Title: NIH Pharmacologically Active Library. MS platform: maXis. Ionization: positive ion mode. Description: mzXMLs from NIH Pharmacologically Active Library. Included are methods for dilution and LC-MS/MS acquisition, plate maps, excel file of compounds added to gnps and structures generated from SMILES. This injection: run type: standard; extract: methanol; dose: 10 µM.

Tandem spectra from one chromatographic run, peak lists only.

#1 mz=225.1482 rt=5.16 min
52.9676 195; 97.0684 187; 104.0630 271; 114.0920 179; 115.0507 187; 119.0752 164; 124.9904 340; 125.1027 206; 129.0739 237; 131.0481 1000; 132.0579 443; 133.0567 313; 143.0053 553; 162.1009 176; 166.0188 172; 168.0280 176; 185.1022 172; 209.0517 179

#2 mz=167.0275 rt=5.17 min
103.0549 593; 105.0500 389; 116.0712 425; 121.0489 398; 128.0584 265; 130.8255 327; 131.0492 1000; 132.0576 708; 134.1495 451

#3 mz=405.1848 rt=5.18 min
103.0524 256; 115.0507 300; 120.0939 250; 121.1059 337; 131.0480 275; 143.0014 275; 160.1179 325; 223.0110 275; 226.1248 275; 228.1018 250; 230.0534 288; 237.0919 281; 243.0156 337; 275.0919 275; 293.1042 256; 312.9963 250; 378.1602 294; 405.1828 1000

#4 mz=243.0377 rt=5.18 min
102.0459 230; 103.0513 184; 108.9576 191; 113.0400 194; 115.0532 1000; 118.0394 245; 125.0169 291; 128.0624 385; 129.0713 362; 131.0513 396; 132.0605 202; 144.0952 263; 145.0663 214; 149.0160 709; 150.0215 214; 151.0152 296; 157.0636 207; 171.0795 219

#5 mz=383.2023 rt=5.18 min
91.0542 1000; 92.0627 264; 108.0868 254; 120.0842 466; 130.0618 383; 143.0857 254; 153.1291 275; 162.1243 658; 163.1400 357; 165.0231 254; 165.0666 238; 176.1475 238; 181.0987 425; 193.0273 228; 205.1115 244; 211.1013 249; 240.1440 228; 284.1911 233

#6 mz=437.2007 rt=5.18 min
123.0785 86; 146.9975 74; 150.0903 87; 160.1104 66; 165.9115 84; 198.0759 73; 228.1645 73; 248.1243 73; 251.1526 76; 268.9405 79; 274.1354 69; 303.1219 171; 303.2632 76; 354.3496 87; 355.2006 73; 390.2890 69; 411.9881 82; 437.1949 1000

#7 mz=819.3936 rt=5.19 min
405.1813 230; 406.1838 40; 407.1782 21; 437.1930 1000; 438.1963 418; 439.1957 139; 440.2381 21

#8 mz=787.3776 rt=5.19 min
142.9977 179; 147.0096 182; 166.0218 203; 227.9541 162; 261.2090 149; 287.1277 159; 361.1823 152; 375.0240 155; 394.8436 149; 403.3803 172; 405.1783 1000; 406.1855 625; 437.1885 226; 438.1901 149; 439.7580 166; 471.0433 149; 535.9905 149; 537.9691 149

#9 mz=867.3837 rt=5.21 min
78.8698 58; 297.3722 42; 310.0595 49; 350.8217 40; 366.8936 42; 380.9326 55; 391.2490 63; 409.1088 55; 430.0499 59; 453.1649 1000; 454.0928 42; 454.1717 465; 455.1633 197; 456.1696 51; 500.4606 41; 577.0958 40; 701.7138 43; 854.2074 44

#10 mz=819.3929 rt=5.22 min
98.8888 136; 177.1447 150; 209.0761 161; 265.9752 141; 375.7065 111; 405.1792 238; 406.1780 175; 431.4337 133; 437.1924 1000; 438.1924 224; 438.8278 105; 439.2086 119; 440.0711 114; 467.1508 108; 467.8350 125; 487.1396 139; 639.0876 119; 639.1984 116

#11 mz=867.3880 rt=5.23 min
186.9564 58; 232.8452 47; 238.0245 66; 266.7190 47; 354.7319 42; 384.3197 59; 407.1667 47; 407.9422 49; 415.2466 42; 437.1913 50; 452.6986 46; 453.1671 1000; 453.9232 56; 454.1694 225; 455.1658 194; 456.1795 58; 541.5666 42; 668.5829 48

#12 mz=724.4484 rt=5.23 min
101.0799 69; 215.9991 72; 333.2470 79; 377.1701 72; 415.3683 83; 426.5200 95; 430.0045 81; 434.8842 86; 437.1306 90; 437.1913 1000; 437.2436 97; 438.1947 209; 439.1988 121; 440.2173 93; 441.0695 83; 536.9632 112; 577.9471 86; 685.4494 71

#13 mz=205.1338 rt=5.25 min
106.0685 1000; 120.9570 366; 129.0741 491; 134.9877 295; 150.9768 509; 161.9541 473

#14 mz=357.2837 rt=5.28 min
105.0706 542; 107.0864 645; 119.0874 606; 121.1023 768; 128.0598 426; 131.0840 548; 133.1008 832; 135.1149 916; 136.1197 413; 145.0993 626; 147.1141 1000; 149.1349 522; 161.1331 729; 162.1415 581; 163.1155 600; 187.1461 458; 275.2047 503; 357.2864 594

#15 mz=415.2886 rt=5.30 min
117.0684 350; 119.0804 1000; 120.1550 275; 133.0706 325; 134.1058 319; 148.1193 288; 161.1310 262; 170.1036 294; 175.1043 300; 178.0731 294; 195.1307 256; 201.1579 256; 211.1446 262; 249.1976 275; 278.0908 275; 358.2869 444; 395.2335 456; 411.2209 344

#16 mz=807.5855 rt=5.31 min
132.0372 26; 135.1288 31; 195.1429 35; 247.1652 36; 357.2830 95; 358.1588 26; 358.2851 69; 399.2656 28; 415.2832 1000; 416.2867 376; 417.2948 25; 417.3501 27; 431.2474 47; 433.2960 145; 434.2979 47; 449.2550 67; 787.5043 25; 787.5470 26

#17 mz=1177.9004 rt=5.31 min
147.1134 42; 161.1370 43; 181.1207 41; 195.1340 41; 207.1381 55; 229.2029 47; 243.2047 57; 263.1168 42; 276.2021 43; 282.8773 42; 295.3472 41; 302.3142 58; 303.2285 48; 357.2784 1000; 358.2801 249; 360.2851 50; 375.2865 118; 726.3439 45

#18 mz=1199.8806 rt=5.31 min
311.7159 60; 357.2740 85; 358.2770 56; 388.1255 53; 409.8700 49; 415.2809 1000; 416.2836 329; 433.2894 167; 434.0462 51; 434.2873 67; 456.3179 56; 611.4335 48; 611.9503 50; 641.3740 50; 717.6464 48; 800.4929 51; 851.9926 103; 891.7942 53

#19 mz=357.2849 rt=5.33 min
105.0702 492; 109.1004 593; 117.0705 366; 119.0857 907; 120.0895 507; 131.0853 582; 133.1000 1000; 135.1163 698; 136.1192 384; 145.1011 425; 147.1166 687; 149.0963 313; 159.1134 392; 161.1328 582; 187.1475 325; 215.1788 407; 261.1799 328; 275.1999 328

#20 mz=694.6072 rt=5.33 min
117.8492 41; 123.1148 43; 137.1351 43; 146.9468 37; 173.1096 39; 183.1685 40; 242.2776 40; 254.2849 189; 266.0757 36; 266.2808 155; 284.2932 959; 285.2976 205; 286.2923 39; 302.3059 1000; 303.3053 256; 304.3335 39; 324.2906 81; 394.3571 41

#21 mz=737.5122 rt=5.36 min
140.0968 73; 152.0152 68; 184.1393 77; 201.0898 81; 247.1687 76; 294.1816 79; 309.0436 73; 322.1571 81; 364.0432 71; 386.2647 95; 437.1930 1000; 438.1938 406; 439.1971 115; 492.1507 77; 501.0255 73; 545.3751 68; 643.3909 73; 686.4388 70

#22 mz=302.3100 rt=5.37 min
58.9751 263; 87.8991 278; 91.0695 303; 95.0895 359; 96.0884 252; 105.0664 268; 106.0274 283; 107.0793 212; 117.0726 202; 118.0653 263; 135.9675 232; 164.0707 258; 168.9270 268; 227.0834 303; 244.0435 273; 254.2813 1000; 255.2877 313; 266.2837 419

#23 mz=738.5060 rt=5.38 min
83.0909 70; 184.1260 61; 190.1456 72; 201.0900 63; 250.9664 80; 268.3107 78; 303.1020 65; 323.2085 65; 324.3007 64; 409.4951 67; 431.4045 79; 432.0331 80; 437.1944 1000; 438.1963 394; 503.2291 63; 567.7528 61; 585.7386 67; 735.3756 64

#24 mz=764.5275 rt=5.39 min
288.9313 281; 303.1175 244; 321.0473 326; 350.9259 267; 359.1801 259; 379.2833 378; 396.9978 281; 410.3212 319; 420.2797 259; 431.9048 252; 433.0389 393; 437.1945 1000; 438.1911 304; 471.8555 363; 484.8752 304; 547.7719 341; 612.1273 252; 708.4366 474

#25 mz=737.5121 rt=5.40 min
140.1098 209; 184.1370 202; 185.0402 158; 251.1528 154; 396.2849 174; 406.3201 162; 413.2863 150; 420.9730 150; 437.1288 217; 437.1882 581; 448.8157 146; 482.0009 225; 528.4837 182; 557.4106 150; 677.3297 146; 700.7448 154; 702.4159 154; 737.5012 1000

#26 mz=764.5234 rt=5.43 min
245.9065 500; 251.1400 512; 321.7754 547; 325.2012 558; 326.2249 465; 350.1995 523; 420.2815 1000; 434.8012 570; 442.3077 465; 482.3205 488; 488.7267 523; 574.8079 535; 579.8866 453; 648.4383 570; 681.8639 593; 714.6850 523; 723.2075 535; 739.6569 512

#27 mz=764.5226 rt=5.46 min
250.1818 254; 265.1414 431; 367.0114 246; 372.8953 423; 373.1682 323; 375.1663 231; 377.1697 300; 406.2672 392; 411.3295 308; 412.3595 315; 432.8607 254; 437.1933 1000; 440.4173 346; 476.8968 277; 520.7876 246; 599.7468 269; 636.6542 292; 670.7609 261

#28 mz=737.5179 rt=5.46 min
116.1034 742; 226.9514 552; 335.0148 673; 340.2113 793; 341.2363 673; 360.1878 586; 375.1740 552; 437.1877 638; 437.1959 569; 437.2486 586; 531.4426 707; 550.9018 655; 580.8210 673; 588.4583 724; 591.1022 1000; 650.6560 603; 689.0280 690; 715.5092 569

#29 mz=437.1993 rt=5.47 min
105.0828 921; 107.0670 699; 107.0843 746; 134.9415 667; 146.0820 683; 202.0141 667; 215.0728 714; 242.9505 794; 243.7359 953; 264.1549 699; 277.0927 1000; 287.1210 667; 296.0626 714; 301.8335 937; 303.9707 778; 324.2185 699; 333.9122 714; 377.0117 699

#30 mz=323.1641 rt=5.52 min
139.9839 277; 175.0924 603; 176.9487 614; 196.1088 482; 197.0464 434; 197.1190 1000; 197.1833 639; 210.1204 470; 214.9268 337; 217.2117 349; 223.0199 313; 247.0907 374; 254.8533 470; 257.7560 289; 266.1375 434; 283.1220 518; 290.0997 506; 323.1671 723

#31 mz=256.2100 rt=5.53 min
156.0782 335; 165.8987 237; 166.0756 254; 167.9378 295; 168.0925 237; 170.0967 376; 171.0315 318; 171.1031 1000; 172.1106 959; 173.1096 266; 182.0980 243; 184.1087 237; 185.1208 301; 185.9535 254; 198.1235 289; 200.1035 225; 216.9419 214; 256.2111 937

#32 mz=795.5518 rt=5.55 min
325.2870 115; 358.7954 171; 360.3276 112; 424.9550 160; 428.3383 193; 463.2611 145; 464.2340 112; 467.3568 141; 476.8794 152; 527.1887 123; 532.2963 149; 537.4009 123; 538.7999 141; 564.7357 130; 605.3408 141; 738.4821 152; 793.4576 167; 795.5425 1000

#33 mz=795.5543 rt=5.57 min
200.1203 672; 288.9279 709; 328.8253 800; 338.1808 727; 457.0919 527; 457.2153 545; 520.9922 600; 530.1589 564; 540.3257 782; 547.0316 654; 554.9831 618; 581.2435 727; 602.7240 527; 639.1075 1000; 678.9718 727; 703.1061 545; 744.7208 636; 793.5925 545

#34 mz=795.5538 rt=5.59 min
133.9792 149; 202.1020 111; 204.0875 84; 300.1487 99; 311.1191 104; 370.8464 137; 396.8001 96; 403.1089 99; 427.2194 86; 448.0107 73; 595.0633 137; 624.0580 99; 627.2143 78; 694.8563 86; 711.9321 106; 755.3070 76; 793.6160 76; 795.5438 1000

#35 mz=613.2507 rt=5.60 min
55.0770 201; 133.0269 252; 147.0507 206; 189.0904 1000; 190.0904 220; 236.9971 192; 263.9603 201; 314.8515 178; 348.8565 210; 348.9123 164; 367.9011 238; 399.0870 182; 404.0926 173; 404.3326 196; 446.2221 196; 467.1211 182; 534.0943 159; 605.7581 238

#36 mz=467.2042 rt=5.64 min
133.0662 556; 137.9242 568; 157.0952 519; 158.9241 556; 173.8334 593; 211.8483 617; 242.1913 593; 251.1655 519; 259.1163 667; 266.9508 519; 293.9981 568; 359.1405 778; 407.1930 790; 408.1960 1000; 409.1858 605; 424.2113 531; 425.2144 741; 459.3166 519

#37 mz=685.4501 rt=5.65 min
156.1346 1000; 184.1333 902; 225.0191 672; 239.1407 656; 267.1291 804; 270.1106 738; 351.9004 705; 386.9232 967; 404.2808 705; 455.8043 869; 467.1858 689; 475.9725 623; 496.3290 820; 505.3754 787; 530.3340 787; 587.1953 886; 595.3306 705; 668.4705 770

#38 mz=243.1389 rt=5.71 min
101.9503 1000; 116.9544 371; 119.9610 546; 132.9651 608; 140.1655 371; 141.0623 392; 147.0869 330; 171.0812 351; 174.0276 505; 174.8872 247; 184.1127 381; 188.0822 639; 211.1304 309; 214.1225 227

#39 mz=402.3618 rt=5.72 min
76.9934 249; 111.1164 160; 119.0841 213; 136.9372 156; 138.9757 151; 144.0828 293; 152.9568 196; 161.0967 156; 247.7547 196; 252.0462 204; 253.1454 169; 283.2609 1000; 284.2690 316; 285.2722 151; 297.0945 160; 321.2083 169; 327.1497 173; 358.2195 173

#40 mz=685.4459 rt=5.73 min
137.0980 213; 161.9188 293; 193.2349 317; 229.1640 250; 263.8989 219; 275.2044 201; 282.7939 207; 289.1077 232; 289.1435 262; 301.1322 201; 305.0789 226; 306.1401 219; 307.8838 274; 338.1996 268; 347.1837 244; 441.3083 226; 563.0778 372; 685.4390 1000

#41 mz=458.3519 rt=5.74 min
83.9131 250; 102.0563 407; 116.0693 250; 156.0941 294; 158.1226 240; 172.1362 216; 174.0755 368; 205.0070 240; 207.0611 309; 230.1401 657; 266.9665 225; 281.0597 255; 290.1647 211; 342.2655 1000; 346.2143 245; 376.8074 235; 456.2932 250; 456.7490 230

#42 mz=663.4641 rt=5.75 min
107.9711 391; 250.1793 344; 296.2068 278; 327.0727 292; 348.8716 285; 371.1457 344; 383.1385 271; 384.1369 265; 426.1261 271; 437.1873 278; 463.2536 258; 495.2658 801; 496.2711 1000; 516.9036 292; 551.3087 470; 551.3411 490; 571.0119 271; 608.3870 430

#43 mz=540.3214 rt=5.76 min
218.0781 276; 219.0793 446; 221.0928 278; 223.0586 192; 235.0711 260; 236.0846 1000; 237.0842 203; 238.0951 115; 251.0504 217; 268.0536 130; 269.0618 562; 270.0636 287; 277.0690 315; 295.0430 159; 305.0659 445; 307.0819 225; 323.0766 214; 509.2659 236

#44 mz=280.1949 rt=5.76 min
108.0817 155; 109.0657 181; 120.0591 155; 121.0534 203; 122.0936 188; 135.0756 170; 144.9512 151; 150.0895 266; 151.0966 184; 152.1011 151; 152.1210 207; 164.1022 166; 195.0870 598; 197.0969 173; 222.1263 203; 224.1280 1000; 225.1280 380; 227.0777 173

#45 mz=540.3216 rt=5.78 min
208.1963 180; 219.0782 185; 235.0754 559; 236.0831 1000; 237.0886 564; 238.0964 228; 251.0450 283; 268.0545 371; 269.0633 599; 270.0676 251; 277.0669 371; 279.0676 246; 305.0648 657; 306.0645 198; 307.0699 208; 341.0811 281; 509.2759 474; 510.2571 218

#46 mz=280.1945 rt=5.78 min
67.0359 131; 84.0990 115; 95.0863 138; 109.1050 110; 136.0766 123; 150.0895 859; 151.0934 120; 152.1040 120; 153.1142 144; 154.0663 159; 191.0881 113; 195.0896 272; 195.1134 128; 209.1048 113; 224.1268 1000; 225.1326 208; 226.1246 118; 237.1071 133

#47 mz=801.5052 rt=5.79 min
111.0428 200; 226.9514 211; 263.0294 232; 287.1714 249; 296.1617 276; 306.1117 362; 315.1229 211; 321.3398 216; 354.1659 265; 375.2396 216; 407.1805 232; 408.8062 238; 420.8580 227; 454.8393 297; 575.4375 227; 614.7151 265; 656.8901 308; 801.4965 1000

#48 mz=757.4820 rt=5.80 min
155.0709 810; 193.9158 827; 210.8236 793; 271.1479 879; 284.2949 707; 287.8092 741; 358.9689 689; 370.0720 810; 380.6566 1000; 434.9046 931; 474.2623 862; 484.8795 793; 512.7524 776; 522.8655 741; 633.8953 689; 644.8562 776; 662.1548 982; 755.3824 810

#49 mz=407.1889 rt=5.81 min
130.1662 831; 133.0637 915; 148.1193 847; 175.0739 746; 196.1032 847; 201.8019 763; 219.1137 831; 242.0546 1000; 260.9903 763; 266.1927 831; 282.8471 847; 285.0136 898; 286.8411 780; 297.1490 864; 316.8283 797; 341.1263 915; 390.3203 882; 405.2371 949

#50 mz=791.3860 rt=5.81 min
74.9464 80; 214.1164 70; 232.7509 67; 307.2656 78; 345.7885 68; 356.0976 90; 362.8181 83; 397.8391 73; 407.1815 1000; 408.1883 330; 409.1827 153; 427.2395 78; 465.5088 75; 466.8711 73; 509.2882 68; 559.8090 70; 663.4309 97; 760.5169 70

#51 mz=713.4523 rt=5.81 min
133.0545 692; 196.9514 692; 220.9441 731; 263.1070 1000; 278.2036 750; 287.1445 942; 306.0631 885; 375.2205 808; 407.1801 827; 408.1814 827; 410.0069 923; 455.8460 846; 477.1622 865; 498.8099 808; 619.1052 750; 643.3563 712; 702.9373 846; 711.6605 769

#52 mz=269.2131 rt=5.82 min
98.9835 1000; 105.0746 424; 124.0852 646; 133.0715 818; 136.9743 303; 139.8756 384; 144.0826 374; 154.0762 394; 170.1009 364; 184.1125 293; 185.1320 424; 187.0053 263; 193.1517 404; 198.1375 323; 223.1209 414; 237.1439 283; 252.1660 364

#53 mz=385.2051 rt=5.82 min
101.0618 94; 105.0683 170; 121.0905 86; 133.0407 75; 133.0652 1000; 134.0716 200; 141.0703 77; 171.1096 79; 178.9213 101; 202.8607 86; 204.0559 82; 245.9376 101; 264.0764 88; 265.0833 92; 269.2505 75; 282.8806 97; 318.0979 86; 337.2372 75

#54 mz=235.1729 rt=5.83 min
68.0517 191; 93.0691 183; 105.0705 239; 107.0530 283; 123.0456 327; 124.0485 287; 135.0455 179; 144.8386 223; 146.0700 167; 163.0738 390; 163.1162 175; 167.9095 207; 177.0941 211; 179.0332 175; 179.1064 1000; 180.1215 219; 191.1130 191; 232.1048 171

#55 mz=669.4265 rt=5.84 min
120.0874 88; 142.0544 69; 208.9381 78; 227.1316 74; 298.2549 71; 312.1835 73; 332.2160 90; 336.1819 88; 405.1852 86; 407.7574 71; 410.3900 123; 430.6569 71; 464.9295 86; 497.2867 79; 511.7528 71; 639.4501 71; 646.0299 81; 669.4210 1000

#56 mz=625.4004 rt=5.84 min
44.9621 610; 127.0403 792; 155.0632 1000; 183.1019 597; 186.0839 896; 204.8671 571; 287.1489 896; 309.9860 831; 315.6958 649; 347.1817 623; 364.8417 584; 375.1898 649; 399.2180 636; 489.7481 701; 514.2818 688; 542.4100 675; 546.1478 571; 586.3172 623

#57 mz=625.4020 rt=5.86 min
133.0569 897; 184.1073 689; 203.1218 707; 226.9577 707; 227.1317 707; 271.1483 828; 286.9695 862; 307.1333 707; 315.1941 810; 370.1644 1000; 375.1978 724; 419.2270 655; 553.3439 655; 554.3088 724; 567.1088 897; 587.2432 741; 622.3984 689; 622.9204 672

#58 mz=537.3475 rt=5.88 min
127.0426 66; 156.0739 76; 171.0630 111; 173.0811 71; 188.0686 73; 199.0898 89; 205.0440 68; 219.0434 67; 235.0726 66; 250.1824 62; 259.1098 63; 271.1583 114; 278.1011 69; 287.1514 78; 340.8512 60; 456.2718 77; 479.2769 111; 537.3408 1000

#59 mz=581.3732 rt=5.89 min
133.0662 726; 139.0743 677; 155.0638 710; 167.0185 710; 297.7365 548; 298.1316 565; 329.1761 694; 333.2365 694; 338.1155 726; 356.0982 726; 357.1512 677; 368.1341 790; 375.1903 613; 415.3729 1000; 428.8337 629; 500.0918 774; 509.2845 629; 553.2693 613

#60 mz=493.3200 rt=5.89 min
143.0574 97; 156.0667 89; 169.0955 109; 205.0583 89; 207.0467 79; 211.1305 79; 232.0959 81; 258.1528 85; 258.9401 81; 261.1322 93; 273.2369 81; 320.2532 95; 324.9935 83; 325.8839 83; 407.9066 81; 413.3512 87; 490.8152 81; 493.3153 1000

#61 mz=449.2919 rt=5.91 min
128.9588 125; 156.0715 116; 171.0629 146; 202.9772 116; 232.1322 155; 264.8632 122; 279.1408 170; 331.1505 128; 341.3876 128; 351.1411 119; 352.8379 134; 363.1066 116; 405.1594 128; 410.8500 119; 419.1373 122; 437.1869 214; 446.2262 134; 449.2903 1000

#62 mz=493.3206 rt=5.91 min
115.0764 244; 133.0615 303; 200.1065 280; 243.1119 256; 259.1225 339; 283.2693 303; 301.2046 274; 301.7195 292; 325.9879 280; 355.7750 262; 366.1927 244; 367.8170 250; 381.1815 322; 419.1833 256; 420.1899 262; 447.2316 244; 476.9845 345; 493.3166 1000

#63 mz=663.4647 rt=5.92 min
133.0684 267; 145.9786 256; 180.9157 290; 189.1892 261; 233.1157 244; 273.0163 239; 297.3278 250; 327.0819 489; 346.0628 290; 350.8965 250; 439.1959 619; 449.3765 244; 495.2712 1000; 496.2720 511; 519.2634 244; 551.3277 688; 552.3397 409; 607.3877 472

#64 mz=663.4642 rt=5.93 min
168.0100 193; 177.0891 214; 228.9077 181; 279.1239 230; 327.0780 226; 372.1695 198; 383.1417 193; 426.2034 189; 439.2027 617; 439.2405 222; 441.2012 193; 495.1052 189; 495.2581 1000; 496.2617 239; 551.3152 268; 552.3200 313; 552.3403 239; 661.4575 453

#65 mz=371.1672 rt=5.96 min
86.9798 63; 100.1118 615; 101.1195 73; 109.1010 66; 123.1183 62; 135.0501 66; 142.0804 73; 142.1582 1000; 143.1624 110; 144.1615 66; 155.0239 72; 167.1855 65; 190.0058 160; 202.1782 141; 210.9914 63; 226.9546 59; 240.8918 69; 329.3021 63

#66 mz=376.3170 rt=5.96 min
102.0908 739; 123.1212 504; 131.0852 437; 154.9991 504; 167.9301 353; 187.0680 386; 193.0605 302; 214.1456 294; 228.0383 386; 301.2562 336; 302.1966 361; 311.2972 1000; 313.2992 311; 318.1192 412; 326.3327 311; 357.3419 370; 368.3515 824; 374.2227 361

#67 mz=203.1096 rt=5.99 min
75.9369 215; 89.0148 224; 102.0509 219; 105.0644 410; 107.0505 224; 117.0729 429; 117.9810 219; 120.0546 224; 129.0717 273; 131.0493 771; 132.0531 224; 142.0804 239; 146.0731 1000; 147.0723 224; 156.0789 249; 160.0858 263; 161.0939 454; 185.1077 224

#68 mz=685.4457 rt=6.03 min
140.8778 255; 333.1379 248; 357.1357 230; 360.0710 248; 362.8333 292; 365.1295 397; 391.1781 236; 419.1736 304; 419.2306 230; 420.1970 280; 428.3139 248; 456.0926 261; 456.9388 242; 478.8855 230; 499.4280 248; 506.1535 224; 683.4374 447; 685.4407 1000

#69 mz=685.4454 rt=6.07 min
107.0855 415; 158.9690 396; 221.0980 529; 238.1227 434; 255.1870 415; 273.1345 425; 274.8344 396; 328.1004 415; 343.1585 425; 376.0151 415; 408.2235 538; 440.1837 387; 530.9750 462; 597.2980 444; 658.2480 510; 669.4528 396; 670.1224 387; 683.4341 1000

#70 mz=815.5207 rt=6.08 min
135.0085 766; 232.0956 703; 317.1685 578; 332.9236 859; 350.4266 734; 435.2162 578; 477.9016 656; 496.8560 719; 505.8893 766; 523.2572 734; 538.1121 641; 546.9944 562; 556.7993 703; 608.7050 1000; 610.1495 625; 633.0290 672; 748.1903 594; 768.1930 594

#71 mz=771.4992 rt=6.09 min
142.0543 904; 164.9259 750; 177.0864 827; 198.0031 942; 199.0996 865; 244.1213 846; 288.9135 769; 301.8818 1000; 408.9718 769; 435.1996 731; 463.2528 942; 523.2744 788; 538.3937 827; 652.2668 827; 656.2020 769; 685.3793 788; 686.4451 788; 768.1268 731

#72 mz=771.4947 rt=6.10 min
136.0048 82; 259.1160 83; 287.1514 83; 288.1472 64; 302.1414 74; 318.1620 66; 347.1484 77; 370.3634 83; 389.2047 74; 390.3088 72; 492.3194 78; 538.3063 69; 570.2553 91; 685.3674 109; 685.4131 88; 732.3947 67; 768.5355 64; 771.4860 1000

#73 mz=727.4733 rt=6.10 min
127.0335 414; 149.8953 394; 155.0720 455; 184.1099 404; 243.1149 516; 271.1450 920; 275.1646 465; 301.1357 516; 335.1295 718; 355.0132 525; 387.1538 445; 463.2488 546; 641.3524 566; 683.0704 505; 685.4310 566; 686.4420 1000; 686.4974 394; 715.1429 516

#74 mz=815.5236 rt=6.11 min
155.0661 778; 200.0416 815; 278.1108 685; 290.2220 796; 319.2599 870; 350.7771 741; 412.1014 629; 445.2092 907; 451.0064 907; 487.9747 629; 495.6725 741; 507.0228 796; 537.3895 1000; 538.3802 667; 541.7289 778; 611.7389 703; 701.3661 759; 737.2071 722
